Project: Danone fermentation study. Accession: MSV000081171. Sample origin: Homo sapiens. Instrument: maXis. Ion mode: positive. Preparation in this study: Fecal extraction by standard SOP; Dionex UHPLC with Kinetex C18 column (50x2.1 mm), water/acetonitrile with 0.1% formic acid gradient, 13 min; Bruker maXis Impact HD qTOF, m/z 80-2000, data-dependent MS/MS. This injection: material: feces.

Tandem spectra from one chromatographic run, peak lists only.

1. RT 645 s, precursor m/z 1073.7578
81.0307 (19%)
87.0426 (75%)
99.0748 (32%)
117.0902 (29%)
200.1193 (29%)
233.1882 (26%)
702.9971 (21%)
737.5140 (19%)
932.9340 (23%)
1004.7095 (24%)
1047.7722 (20%)
1052.7035 (29%)
1071.2913 (28%)
1073.7579 (100%)

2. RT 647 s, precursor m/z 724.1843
81.0317 (30%)
87.0444 (46%)
117.0905 (18%)
175.1341 (29%)
215.1478 (21%)
306.2093 (16%)
389.2521 (22%)
505.3389 (22%)
679.4592 (23%)
685.4379 (100%)
686.4395 (35%)
706.4889 (18%)
721.4970 (19%)
724.1819 (73%)

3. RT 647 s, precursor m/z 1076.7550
101.0953 (4%)
157.1197 (3%)
795.5532 (3%)
853.6042 (4%)
1047.7383 (5%)
1052.7340 (3%)
1053.7417 (4%)
1054.2294 (3%)
1073.2712 (11%)
1073.7634 (13%)
1074.2640 (14%)
1074.7692 (12%)
1075.1562 (3%)
1076.7452 (100%)

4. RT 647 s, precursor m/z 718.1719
87.0426 (60%)
99.0803 (31%)
117.0900 (54%)
157.1286 (33%)
233.1736 (31%)
247.1622 (31%)
247.8299 (35%)
364.2553 (31%)
409.2720 (30%)
447.2933 (42%)
715.4855 (86%)
715.8180 (100%)
716.1564 (73%)
716.4880 (41%)

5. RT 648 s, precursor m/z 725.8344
87.0433 (4%)
99.0802 (3%)
117.0887 (5%)
247.8319 (2%)
305.8696 (3%)
325.2212 (3%)
685.4386 (12%)
686.4417 (5%)
706.1491 (2%)
723.1604 (6%)
723.5018 (7%)
723.8373 (6%)
724.1816 (7%)
725.8338 (100%)

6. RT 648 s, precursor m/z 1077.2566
87.0439 (5%)
621.4276 (3%)
679.4574 (4%)
794.5314 (3%)
969.6730 (3%)
1052.7335 (4%)
1053.7317 (5%)
1073.7334 (6%)
1073.8031 (3%)
1074.2783 (14%)
1074.7769 (13%)
1075.2733 (8%)
1075.7343 (68%)
1077.2545 (100%)

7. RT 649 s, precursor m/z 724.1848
87.0426 (35%)
117.0909 (30%)
186.1227 (30%)
233.1732 (28%)
247.8304 (26%)
302.2043 (24%)
325.2265 (25%)
447.2956 (31%)
505.3323 (24%)
563.3763 (27%)
621.4194 (38%)
679.4629 (32%)
685.4353 (90%)
724.1808 (100%)

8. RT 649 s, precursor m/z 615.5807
87.0444 (3%)
410.9341 (2%)
411.0955 (2%)
500.3085 (2%)
502.9286 (2%)
573.3796 (3%)
574.9930 (2%)
589.3943 (2%)
611.3954 (3%)
611.8971 (4%)
612.4230 (9%)
612.9073 (3%)
613.7256 (2%)
615.5855 (100%)

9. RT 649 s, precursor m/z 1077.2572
87.0453 (5%)
447.3049 (2%)
621.4198 (2%)
657.7744 (2%)
795.5635 (2%)
853.5769 (2%)
1073.2616 (5%)
1073.7739 (3%)
1074.2788 (10%)
1074.7770 (10%)
1075.2709 (4%)
1075.6537 (3%)
1075.7292 (29%)
1077.2544 (100%)

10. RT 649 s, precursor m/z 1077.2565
87.0465 (4%)
99.0791 (4%)
679.4622 (2%)
795.5508 (4%)
854.5874 (2%)
1053.2336 (3%)
1073.2725 (2%)
1073.6965 (3%)
1073.7689 (4%)
1074.2764 (9%)
1074.7820 (12%)
1075.2675 (5%)
1075.7307 (31%)
1077.2543 (100%)

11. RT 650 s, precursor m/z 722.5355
87.0439 (56%)
117.0906 (100%)
175.1318 (49%)
302.2077 (40%)
325.2208 (47%)
389.2522 (59%)
447.2954 (48%)
467.3066 (54%)
496.3324 (69%)
505.3340 (42%)
525.3542 (74%)
679.4672 (68%)
685.4405 (84%)
719.4968 (42%)

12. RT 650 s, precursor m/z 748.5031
365.1324 (11%)
615.5764 (10%)
724.8198 (9%)
725.1545 (19%)
725.4976 (79%)
725.8323 (100%)
726.1656 (41%)
726.5029 (35%)
726.5952 (8%)
726.8356 (31%)
744.8297 (17%)
745.1835 (42%)
746.5298 (9%)
748.5089 (13%)

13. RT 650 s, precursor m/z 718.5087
87.0443 (87%)
117.0912 (97%)
157.1202 (72%)
175.1328 (84%)
244.1663 (71%)
247.8297 (66%)
305.8720 (58%)
331.2158 (65%)
409.2659 (63%)
438.2924 (78%)
447.2961 (100%)
496.8424 (65%)
525.3517 (64%)
563.3780 (84%)

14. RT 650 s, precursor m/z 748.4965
157.1235 (15%)
365.1361 (18%)
724.8163 (15%)
725.5040 (100%)
725.8364 (71%)
726.1689 (72%)
726.5088 (54%)
726.8436 (15%)
744.5133 (18%)
744.8467 (23%)
745.1816 (55%)
745.5063 (34%)
745.8640 (16%)
746.8582 (24%)

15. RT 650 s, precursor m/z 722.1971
81.0311 (59%)
87.0433 (68%)
117.0908 (59%)
186.1251 (59%)
305.8745 (76%)
380.2493 (62%)
438.2962 (54%)
447.2950 (100%)
467.3108 (57%)
496.3348 (59%)
505.3409 (54%)
621.4237 (72%)
679.4626 (88%)
685.4364 (90%)

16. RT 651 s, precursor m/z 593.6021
202.2050 (4%)
282.2823 (4%)
309.3246 (9%)
310.3100 (100%)
311.3152 (19%)
327.3408 (12%)
328.3435 (6%)
338.3458 (6%)
590.0687 (9%)
590.3511 (5%)
590.3896 (6%)
591.3582 (4%)
591.4209 (8%)
593.5977 (56%)

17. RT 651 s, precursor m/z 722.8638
99.0812 (52%)
117.0909 (78%)
175.1336 (52%)
186.1254 (53%)
267.1795 (75%)
305.8736 (62%)
438.2894 (87%)
447.2935 (67%)
467.8071 (56%)
496.3298 (56%)
505.3346 (69%)
563.3774 (53%)
679.4634 (65%)
685.4407 (100%)

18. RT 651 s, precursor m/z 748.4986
117.0907 (14%)
337.1087 (13%)
615.5743 (11%)
725.4993 (98%)
725.8380 (100%)
726.0972 (16%)
726.1657 (70%)
726.4969 (43%)
726.8395 (14%)
744.5032 (11%)
744.8641 (14%)
745.1840 (23%)
745.4958 (27%)
745.8603 (11%)

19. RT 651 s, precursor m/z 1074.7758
81.0693 (24%)
117.0888 (23%)
175.1333 (20%)
389.2560 (18%)
563.3810 (35%)
679.4648 (34%)
737.5045 (39%)
855.6031 (16%)
912.6351 (16%)
969.6573 (17%)
1066.2799 (22%)
1072.2842 (19%)
1073.2698 (21%)
1074.7845 (100%)

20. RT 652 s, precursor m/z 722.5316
81.0332 (61%)
99.0809 (85%)
117.0903 (100%)
175.1326 (65%)
409.2693 (61%)
438.2874 (77%)
447.2910 (71%)
467.3087 (75%)
496.8298 (73%)
525.3544 (71%)
525.8538 (70%)
621.4222 (84%)
679.4650 (99%)
685.4339 (72%)

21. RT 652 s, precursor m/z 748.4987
337.1119 (8%)
615.5789 (7%)
725.5050 (81%)
725.8360 (100%)
726.1712 (70%)
726.4987 (29%)
726.8384 (18%)
744.5087 (10%)
744.8418 (25%)
745.1803 (23%)
745.5110 (13%)
745.8455 (7%)
746.1901 (7%)
746.8600 (6%)

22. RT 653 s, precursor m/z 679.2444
337.1032 (39%)
338.1055 (9%)
365.0629 (3%)
365.1350 (100%)
366.1395 (29%)
631.4167 (5%)
675.9463 (4%)
677.4029 (16%)

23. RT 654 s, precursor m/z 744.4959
365.1452 (10%)
511.8292 (9%)
632.7393 (8%)
719.4672 (8%)
725.4987 (68%)
725.8305 (92%)
726.1741 (63%)
726.5035 (40%)
726.8472 (7%)
729.4897 (9%)
741.5012 (13%)
742.5245 (22%)
742.8292 (13%)
744.4990 (100%)

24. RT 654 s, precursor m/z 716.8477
117.0904 (100%)
175.1303 (52%)
186.1241 (57%)
233.1767 (67%)
244.1626 (58%)
247.8344 (54%)
305.8704 (39%)
331.2194 (48%)
409.2643 (83%)
438.2874 (48%)
447.2911 (66%)
496.3274 (47%)
505.3323 (57%)
525.3516 (61%)

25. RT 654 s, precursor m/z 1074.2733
175.1306 (24%)
215.1377 (19%)
389.2496 (19%)
621.4300 (51%)
679.4581 (19%)
795.5286 (18%)
853.5863 (31%)
911.6200 (24%)
969.6680 (24%)
1027.7003 (24%)
1053.2296 (17%)
1072.2538 (22%)
1072.7677 (21%)
1074.2794 (100%)

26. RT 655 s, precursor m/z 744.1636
87.0443 (19%)
117.0873 (10%)
215.1463 (9%)
226.9551 (10%)
302.7130 (9%)
725.1424 (9%)
725.5000 (69%)
725.8422 (81%)
726.1780 (49%)
726.5109 (17%)
741.4960 (8%)
741.5524 (8%)
742.5081 (51%)
744.1660 (100%)

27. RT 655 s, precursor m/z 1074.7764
87.0431 (29%)
175.1343 (17%)
233.1724 (16%)
447.2996 (23%)
563.3768 (23%)
621.4226 (19%)
679.4689 (23%)
680.4650 (18%)
737.5102 (24%)
796.5457 (16%)
911.6364 (18%)
969.6740 (20%)
1073.2534 (20%)
1074.7686 (100%)

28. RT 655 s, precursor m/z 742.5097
87.0443 (49%)
90.9760 (22%)
117.0947 (16%)
175.1301 (32%)
329.1992 (17%)
337.1042 (24%)
365.1331 (18%)
381.2370 (18%)
649.9145 (21%)
677.4675 (17%)
725.4996 (100%)
739.5042 (18%)
739.8319 (18%)
742.5054 (51%)

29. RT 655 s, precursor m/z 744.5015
81.0302 (7%)
87.0481 (9%)
99.0813 (6%)
175.1357 (6%)
725.4965 (80%)
725.8319 (87%)
726.1681 (55%)
726.5001 (11%)
726.8450 (6%)
741.5219 (8%)
742.5140 (20%)
742.8561 (16%)
743.0002 (7%)
744.4961 (100%)

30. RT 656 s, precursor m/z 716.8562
99.0808 (46%)
117.0898 (100%)
175.1321 (76%)
247.8299 (72%)
267.1749 (84%)
305.8726 (47%)
389.2527 (73%)
409.2677 (49%)
438.2832 (64%)
447.2982 (76%)
467.3118 (82%)
496.3308 (79%)
505.3335 (54%)
563.3787 (52%)

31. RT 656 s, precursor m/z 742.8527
87.0423 (22%)
200.1251 (17%)
203.1210 (14%)
701.4808 (15%)
725.5002 (100%)
725.8281 (90%)
726.1651 (25%)
726.5131 (20%)
739.0175 (17%)
739.5372 (14%)
739.6755 (15%)
740.5034 (18%)
740.5883 (22%)
740.8511 (18%)

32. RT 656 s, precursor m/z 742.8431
81.0299 (33%)
87.0444 (38%)
229.1394 (28%)
723.9752 (13%)
725.5016 (100%)
725.8310 (59%)
726.4999 (14%)
739.0176 (23%)
739.5066 (23%)
740.1671 (15%)
740.5000 (15%)
740.8607 (14%)
741.1885 (25%)
742.8412 (87%)

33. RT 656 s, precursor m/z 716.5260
99.0785 (42%)
117.0903 (100%)
175.1297 (38%)
247.8291 (75%)
248.1656 (41%)
273.1844 (44%)
305.8721 (56%)
409.2645 (44%)
438.2890 (44%)
447.2930 (53%)
467.3101 (44%)
496.3282 (43%)
525.3504 (38%)
679.4610 (43%)

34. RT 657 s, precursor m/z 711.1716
81.0301 (14%)
108.0867 (19%)
117.0890 (36%)
137.1127 (17%)
157.1239 (23%)
226.9473 (17%)
233.1731 (15%)
337.1065 (18%)
338.1114 (20%)
365.1355 (100%)
366.1395 (44%)
707.4557 (20%)
707.4839 (18%)
709.4732 (17%)

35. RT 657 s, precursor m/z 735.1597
117.0895 (20%)
158.9651 (15%)
226.9518 (17%)
278.9358 (18%)
334.8817 (18%)
365.1346 (17%)
389.7747 (15%)
421.2304 (27%)
443.7763 (16%)
732.1346 (24%)
732.4846 (15%)
732.5243 (18%)
733.4939 (72%)
735.1697 (100%)

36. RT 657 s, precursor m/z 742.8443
81.0319 (19%)
87.0451 (23%)
215.1568 (13%)
226.9512 (12%)
229.1432 (15%)
233.1679 (13%)
337.1043 (12%)
619.4088 (12%)
725.5010 (67%)
725.8295 (53%)
740.1345 (12%)
740.8580 (22%)
741.1920 (14%)
742.8452 (100%)

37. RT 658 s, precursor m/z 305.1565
90.9707 (4%)
91.0553 (6%)
92.0599 (3%)
113.0565 (7%)
158.9647 (3%)
187.0072 (3%)
212.2388 (2%)
238.9449 (4%)
261.1149 (2%)
303.0965 (3%)
303.1187 (6%)
303.3068 (3%)
305.1566 (100%)

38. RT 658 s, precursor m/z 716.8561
117.0903 (67%)
247.8308 (66%)
248.1648 (39%)
286.8600 (66%)
325.2213 (40%)
380.2458 (41%)
389.2505 (52%)
409.2693 (45%)
438.2898 (100%)
438.7873 (44%)
447.2913 (56%)
467.3088 (46%)
496.3328 (42%)
525.3552 (57%)

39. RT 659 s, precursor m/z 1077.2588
117.0872 (2%)
175.1342 (2%)
447.2878 (2%)
563.3757 (3%)
621.4225 (3%)
679.4573 (3%)
795.5506 (3%)
853.5850 (2%)
1027.7213 (2%)
1074.2650 (5%)
1074.7754 (11%)
1075.2742 (9%)
1075.3318 (2%)
1077.2529 (100%)

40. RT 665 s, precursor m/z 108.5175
86.0066 (9%)
86.0842 (6%)
87.0047 (100%)
87.1100 (4%)
89.9336 (5%)
90.9010 (8%)
95.0113 (23%)
96.0100 (32%)
98.0135 (11%)
99.0091 (6%)
106.0109 (6%)

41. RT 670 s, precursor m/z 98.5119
77.9999 (6%)
86.0105 (3%)
87.0043 (100%)
88.0049 (8%)
90.9479 (7%)
95.0083 (4%)
96.0092 (93%)
97.0076 (6%)

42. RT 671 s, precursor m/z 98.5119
87.0041 (100%)
95.0112 (4%)
96.0091 (87%)
97.0093 (15%)

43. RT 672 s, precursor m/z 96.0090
80.9713 (5%)
86.0063 (8%)
87.0028 (30%)
88.0237 (8%)
90.9464 (14%)
96.0098 (100%)

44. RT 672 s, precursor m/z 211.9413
105.0317 (37%)
125.9825 (19%)
142.1364 (9%)
143.9930 (19%)
149.0607 (50%)
150.0658 (12%)
170.9128 (42%)
179.0017 (17%)
180.9109 (12%)
187.9541 (14%)
188.9231 (72%)
193.9283 (39%)
205.9390 (13%)
211.9395 (100%)

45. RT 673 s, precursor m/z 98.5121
74.9542 (5%)
77.9988 (4%)
80.9730 (6%)
87.0036 (79%)
88.0021 (5%)
88.9532 (7%)
90.9450 (3%)
96.0088 (100%)
97.0094 (14%)

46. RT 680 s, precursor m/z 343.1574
105.0340 (30%)
163.0739 (100%)
164.0795 (11%)
218.8350 (3%)
249.8625 (3%)
279.8848 (4%)
301.8870 (4%)
304.3585 (3%)
308.8792 (3%)
314.3577 (3%)
318.9041 (5%)
331.8326 (3%)

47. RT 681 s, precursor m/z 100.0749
87.0050 (13%)
89.0035 (10%)
90.9385 (12%)
90.9522 (10%)
94.0120 (10%)
98.0058 (15%)
100.0746 (100%)

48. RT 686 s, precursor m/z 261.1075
129.1025 (7%)
169.1400 (10%)
214.9286 (8%)
220.9388 (10%)
229.9413 (8%)
231.0507 (7%)
233.9413 (9%)
244.1932 (6%)
249.0492 (9%)
255.8881 (6%)
256.9383 (15%)
261.1085 (100%)

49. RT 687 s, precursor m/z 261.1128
83.0840 (62%)
126.9639 (36%)
141.0943 (53%)
143.1034 (100%)
154.9429 (40%)
206.9380 (53%)
209.0700 (68%)
213.9025 (34%)
233.9175 (81%)
244.0165 (55%)

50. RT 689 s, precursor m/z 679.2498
149.0574 (11%)
243.0887 (6%)
332.1599 (10%)
337.1059 (48%)
365.1375 (100%)
366.1351 (23%)
385.8209 (7%)
461.8616 (7%)
467.6629 (7%)
489.8878 (8%)
500.4229 (7%)
602.1063 (9%)
622.0239 (9%)
676.0444 (8%)

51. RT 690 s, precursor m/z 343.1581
105.0333 (21%)
149.0612 (4%)
163.0750 (100%)
164.0782 (17%)
336.8624 (4%)

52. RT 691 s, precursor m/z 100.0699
90.9457 (100%)
96.0064 (89%)
97.0093 (100%)

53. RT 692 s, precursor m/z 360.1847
105.0341 (16%)
163.0459 (4%)
163.0744 (100%)
164.0778 (14%)
314.8770 (5%)
341.8405 (3%)

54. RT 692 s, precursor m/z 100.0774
87.0033 (20%)
90.9419 (7%)
96.0099 (7%)
98.0083 (9%)
100.0751 (100%)

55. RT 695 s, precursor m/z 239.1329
105.0100 (5%)
105.0344 (58%)
117.0916 (6%)
162.8947 (5%)
163.0747 (100%)
170.9122 (11%)
171.9246 (6%)
188.9262 (19%)
193.9300 (5%)
211.9365 (15%)
214.9229 (6%)
216.9172 (9%)
229.0172 (5%)
233.9256 (6%)

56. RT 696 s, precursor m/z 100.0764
79.0188 (7%)
88.0022 (10%)
100.0746 (100%)

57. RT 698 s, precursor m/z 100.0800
88.0213 (54%)
89.0000 (51%)
90.9489 (100%)
97.0082 (54%)

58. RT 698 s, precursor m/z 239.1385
105.0325 (32%)
109.0986 (7%)
117.0898 (10%)
160.9412 (9%)
163.0733 (100%)
164.0787 (7%)
178.9546 (11%)
210.9168 (7%)
211.9485 (8%)
214.9431 (11%)
216.9266 (11%)
233.8976 (9%)
233.9517 (14%)
234.9183 (7%)

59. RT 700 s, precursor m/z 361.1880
105.0320 (11%)
163.0752 (100%)
164.0777 (13%)
296.8638 (3%)
314.8750 (4%)
333.8755 (5%)

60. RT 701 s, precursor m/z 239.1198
81.0727 (12%)
163.0746 (100%)
170.9129 (19%)
188.9309 (14%)
193.9292 (8%)
197.9293 (7%)
199.1250 (9%)
203.1303 (7%)
213.1242 (10%)
215.0169 (8%)
215.9420 (12%)
233.9182 (13%)
233.9584 (11%)
234.9346 (8%)

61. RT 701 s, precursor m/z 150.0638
77.0340 (12%)
99.0015 (6%)
105.0332 (98%)
122.0178 (9%)
132.0012 (7%)
135.1012 (6%)
140.0305 (7%)
140.9543 (12%)
145.9834 (7%)
150.0629 (100%)

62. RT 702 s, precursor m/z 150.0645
105.0342 (91%)
106.0360 (12%)
120.1157 (4%)
126.9729 (4%)
130.0083 (8%)
137.0073 (7%)
141.9602 (5%)
144.9797 (6%)
150.0622 (100%)

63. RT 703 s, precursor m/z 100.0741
78.9969 (8%)
80.9758 (5%)
97.0102 (14%)
98.0054 (8%)
100.0741 (100%)

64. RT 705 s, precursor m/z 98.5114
87.0037 (100%)
87.0547 (24%)
96.0093 (90%)

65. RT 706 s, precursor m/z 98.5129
74.9523 (12%)
78.9974 (13%)
87.0051 (100%)
88.0063 (18%)
90.9453 (13%)
95.9651 (14%)
96.0101 (88%)
96.9404 (16%)

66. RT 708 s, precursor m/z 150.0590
95.0485 (7%)
105.0340 (100%)
106.0349 (22%)
132.0037 (7%)
144.9871 (6%)
147.0293 (9%)
147.8741 (6%)
148.1342 (6%)

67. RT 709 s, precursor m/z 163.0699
77.0371 (10%)
90.9765 (6%)
100.0844 (7%)
105.0326 (100%)
118.9815 (8%)
151.0422 (17%)

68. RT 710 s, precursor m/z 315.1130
105.0327 (11%)
149.0592 (100%)
150.0629 (13%)

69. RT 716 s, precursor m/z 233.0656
77.0366 (26%)
105.0345 (38%)
152.9561 (24%)
173.1185 (22%)
178.9908 (26%)
180.1635 (37%)
191.9335 (35%)
197.0109 (48%)
200.0640 (27%)
209.0638 (100%)
210.9467 (20%)
211.9377 (33%)
215.0251 (45%)
217.1114 (22%)

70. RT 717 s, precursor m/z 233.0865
105.0317 (100%)
106.0495 (32%)
160.9938 (50%)
178.9137 (26%)
178.9856 (25%)
188.9235 (25%)
197.0087 (47%)
209.0666 (43%)
210.9362 (41%)
211.9418 (29%)
211.9817 (24%)
212.9455 (29%)
215.0330 (30%)
218.0735 (31%)

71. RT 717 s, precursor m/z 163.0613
77.0394 (12%)
90.9497 (8%)
105.0348 (100%)
109.1055 (11%)
117.9782 (11%)
118.9436 (10%)
132.0711 (9%)
139.0505 (9%)
145.0656 (10%)

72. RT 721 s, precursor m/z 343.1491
105.0332 (25%)
149.0616 (10%)
163.0745 (100%)
164.0785 (10%)
221.1148 (3%)
298.8909 (3%)
300.8846 (4%)
316.9118 (3%)
320.9076 (3%)

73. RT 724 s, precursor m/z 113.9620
90.9477 (100%)
100.9424 (17%)
101.9413 (4%)
108.9370 (5%)
108.9593 (12%)
113.9633 (95%)

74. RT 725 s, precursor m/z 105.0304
77.0398 (5%)
82.0391 (8%)
98.5118 (10%)
105.0317 (100%)

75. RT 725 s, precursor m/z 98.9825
77.9981 (4%)
87.0071 (10%)
90.9490 (3%)
96.0087 (4%)
98.9840 (100%)

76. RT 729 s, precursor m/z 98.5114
80.9725 (37%)
86.0064 (31%)
87.0043 (61%)
89.0657 (15%)
96.0103 (100%)

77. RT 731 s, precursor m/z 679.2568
87.8838 (5%)
105.0328 (5%)
226.1716 (4%)
247.8184 (4%)
262.1145 (3%)
324.8714 (4%)
335.9153 (4%)
337.1059 (50%)
365.1373 (100%)
366.1420 (19%)
445.2660 (5%)
481.7901 (6%)
597.0524 (4%)
637.1123 (4%)

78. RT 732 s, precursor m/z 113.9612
90.9475 (52%)
100.9413 (11%)
108.9585 (22%)
113.9629 (100%)

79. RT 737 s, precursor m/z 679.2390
115.9603 (5%)
179.9984 (4%)
337.0571 (5%)
337.1045 (67%)
338.1070 (26%)
339.1094 (8%)
365.1368 (100%)
366.1358 (23%)
368.1567 (5%)
424.4500 (5%)
490.3799 (4%)
513.9652 (7%)
524.0267 (4%)
526.5760 (6%)

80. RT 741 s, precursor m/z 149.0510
105.0332 (100%)
105.9687 (7%)
122.0200 (5%)

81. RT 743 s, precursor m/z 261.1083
84.9594 (5%)
88.9495 (4%)
168.9321 (4%)
171.9429 (5%)
175.8905 (7%)
196.8946 (5%)
197.0127 (7%)
226.9130 (5%)
258.9195 (12%)
261.1118 (100%)

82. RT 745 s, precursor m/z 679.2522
164.0766 (6%)
186.2017 (4%)
217.8504 (3%)
296.8607 (4%)
337.0464 (5%)
337.1049 (52%)
338.1083 (15%)
365.1339 (100%)
366.1381 (17%)
453.9189 (3%)
498.9826 (3%)
516.2776 (4%)
638.0468 (3%)
646.9361 (4%)

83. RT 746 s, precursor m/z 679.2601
96.0422 (3%)
337.0997 (34%)
338.0349 (7%)
338.1100 (13%)
358.9074 (3%)
365.0937 (6%)
365.1355 (100%)
366.1413 (13%)
367.1354 (3%)

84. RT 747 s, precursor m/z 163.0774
95.0515 (4%)
97.9912 (4%)
105.0330 (61%)
116.9742 (5%)
139.0128 (6%)
148.9787 (5%)
157.9927 (5%)
158.9973 (3%)
159.9653 (3%)
160.0764 (8%)
163.0756 (100%)

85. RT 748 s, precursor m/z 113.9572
90.9461 (100%)
97.0639 (13%)
100.9409 (41%)
108.9619 (12%)
111.0188 (16%)

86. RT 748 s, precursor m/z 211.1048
95.0540 (9%)
95.0818 (6%)
105.0327 (35%)
125.9840 (4%)
142.9730 (5%)
143.9995 (4%)
147.9491 (6%)
149.0585 (100%)
150.0608 (17%)
150.9832 (4%)
153.0799 (4%)
164.9961 (5%)
186.9211 (4%)
188.9523 (5%)

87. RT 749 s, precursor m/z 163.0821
92.9521 (39%)
97.0227 (47%)
105.0317 (100%)
117.9794 (78%)
132.9637 (26%)

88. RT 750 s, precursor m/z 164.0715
92.0546 (20%)
99.0412 (20%)
105.0327 (100%)
106.0347 (24%)
118.9399 (11%)
118.9627 (14%)
119.9738 (10%)
137.9465 (11%)
139.9791 (23%)
143.0185 (19%)
143.0382 (19%)

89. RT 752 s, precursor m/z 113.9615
90.9487 (51%)
91.9484 (10%)
100.9442 (5%)
108.9566 (16%)
113.9643 (100%)

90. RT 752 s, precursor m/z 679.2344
251.0249 (6%)
337.1058 (83%)
338.0764 (6%)
338.1019 (10%)
362.7101 (6%)
365.0532 (6%)
365.1368 (100%)
366.1388 (35%)
368.1430 (7%)
503.4843 (6%)
522.3417 (6%)
560.9023 (7%)
581.6734 (6%)
628.7108 (7%)

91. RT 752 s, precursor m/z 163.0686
95.0473 (9%)
105.0328 (100%)
108.9576 (7%)
116.9706 (20%)
117.9779 (13%)
127.9733 (9%)
142.0397 (7%)
